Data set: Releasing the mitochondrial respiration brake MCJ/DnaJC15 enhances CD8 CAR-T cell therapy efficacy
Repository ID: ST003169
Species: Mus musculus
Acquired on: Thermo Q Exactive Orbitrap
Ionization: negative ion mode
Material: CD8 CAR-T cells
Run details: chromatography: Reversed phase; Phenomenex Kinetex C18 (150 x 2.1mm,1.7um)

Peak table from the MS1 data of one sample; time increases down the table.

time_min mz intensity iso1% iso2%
3.25 97.328 9.9e4 - -
3.25 792.532 6.0e4 - -
3.26 112.986 6.1e5 - -
3.26 536.406 6.1e4 - -
3.26 655.458 5.7e4 - -
3.26 580.359 5.2e4 - -
3.26 100.934 1.8e5 - -
3.27 404.328 6.4e4 - -
3.27 141.019 5.8e4 - -
3.27 84.009 5.3e4 - -
3.27 818.592 5.2e4 - -
3.27 521.387 5.8e4 - -
3.27 370.262 5.5e4 - -
3.27 143.035 5.2e4 - -
3.28 134.897 1.1e5 - -
3.28 810.182 1.0e5 - -
3.28 158.082 5.2e4 - -
3.28 223.028 7.7e4 - -
3.28 313.079 6.9e4 - -
3.28 796.513 6.6e4 - -
3.28 445.372 5.8e4 - -
3.28 124.007 5.4e4 - -
3.28 369.259 1.8e5 - -
3.28 395.275 1.6e5 - -
3.28 132.868 9.9e4 - -
3.28 369.269 9.6e4 - -
3.28 367.246 5.2e4 - -
3.29 253.075 9.8e4 - -
3.29 375.278 6.0e4 - -
3.29 389.274 5.1e4 - -
3.29 393.278 4.4e5 - -
3.29 807.184 2.1e5 66 -
3.29 299.259 6.1e4 - -
3.29 381.260 5.3e4 - -
3.29 426.187 5.3e4 - -
3.29 862.500 5.2e4 - -
3.30 417.322 3.7e5 - -
3.30 165.041 1.2e5 - -
3.30 146.966 9.3e4 - -
3.30 316.779 5.2e4 - -
3.31 207.106 1.7e5 - -
3.31 394.281 1.0e5 - -
3.31 418.325 1.1e5 - -
3.32 112.986 6.0e5 - -
3.32 394.299 9.7e4 - -
3.32 450.297 6.2e4 - -
3.32 139.007 5.6e4 - -
3.32 159.919 5.2e4 - -
3.32 180.034 2.5e5 - -
3.32 809.181 1.6e5 - -
3.32 218.852 1.1e5 - -
3.32 403.306 1.0e5 - -
3.32 521.397 6.1e4 - -
3.32 327.164 5.5e4 - -
3.32 811.180 5.6e4 - -
3.32 213.150 5.2e4 - -
3.33 112.955 8.6e4 - -
3.33 591.321 5.7e4 - -
3.33 161.100 5.1e4 - -
3.34 547.422 5.2e4 - -
3.35 369.268 1.0e5 - -
3.35 600.547 6.1e4 - -
3.35 239.129 5.6e4 - -
3.35 389.296 1.3e5 - -
3.35 270.252 1.1e5 - -
3.35 862.500 5.6e4 - -
3.35 404.328 5.3e4 - -
3.36 572.328 7.9e4 - -
3.36 398.258 5.6e4 - -
3.36 179.056 5.4e4 - -
3.36 417.172 5.2e4 - -
3.36 375.278 6.5e4 - -
3.36 177.913 5.7e4 - -
3.36 183.103 5.1e4 - -
3.37 99.926 3.0e5 - -
3.37 625.516 1.4e5 45 -
3.37 159.942 1.4e5 - -
3.37 134.897 1.3e5 - -
3.37 213.015 6.2e4 - -
3.37 609.529 6.2e4 - -
3.37 222.121 6.0e4 - -
3.37 680.476 5.8e4 - -
3.37 569.329 3.5e5 - -
3.37 393.296 3.3e5 - -
3.37 365.249 1.0e5 - -
3.37 537.394 6.6e4 - -
3.37 468.290 6.5e4 - -
3.37 155.002 5.9e4 - -
3.37 276.058 5.8e4 - -
3.37 886.549 5.7e4 - -
3.37 599.501 3.6e5 - -
3.37 571.325 1.8e5 - -
3.37 162.914 9.9e4 - -
3.37 97.328 9.5e4 - -
3.37 82.972 7.3e4 - -
3.37 204.967 6.0e4 - -
3.37 352.234 5.3e4 - -
3.38 207.106 1.2e5 - -
3.38 321.211 5.2e4 - -
3.38 158.912 1.2e5 - -
